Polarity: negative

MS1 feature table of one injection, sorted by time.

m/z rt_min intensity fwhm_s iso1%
559.947 0.96 5.6e1 4 -
541.045 0.97 5.7e1 3 -
586.922 0.97 3.7e1 5 -
1051.988 0.98 5.4e1 4 -
693.866 0.98 4.4e1 6 -
360.719 0.99 5.1e1 5 -
736.056 0.99 2.5e1 3 -
368.815 1.00 4.5e1 5 -
609.907 1.00 3.5e1 4 -
234.881 1.00 2.5e1 3 -
760.822 1.01 1.3e1 4 -
194.934 1.02 4.8e1 4 -
802.940 1.02 2.0e1 3 -
477.032 1.02 4.6e1 8 -
368.820 1.02 4.4e1 5 -
711.880 1.02 3.5e1 4 -
247.842 1.02 3.1e1 9 -
384.780 1.02 3.0e1 7 -
504.737 1.02 2.4e1 6 -
1185.916 1.02 2.3e1 4 -
379.081 1.03 3.1e1 5 -
160.842 1.03 1.3e1 3 -
197.808 1.05 1.6e1 4 -
116.928 1.05 1.3e1 4 -
664.982 1.06 2.3e1 4 -
604.994 1.06 1.7e1 5 -
954.042 1.06 1.3e1 4 -
754.890 1.06 1.3e1 4 -
326.905 1.06 1.2e1 7 -
322.858 1.07 3.1e1 6 -
519.997 1.07 1.3e1 4 -
286.805 1.07 2.7e1 11 -
259.024 1.07 2.1e1 7 -
618.971 1.07 2.0e1 4 -
306.892 1.07 1.5e1 7 -
173.009 1.08 3.6e1 15 -
129.022 1.08 2.2e1 5 -
145.013 1.08 1.4e1 4 -
323.884 1.09 2.9e1 6 -
738.916 1.09 1.9e1 3 -
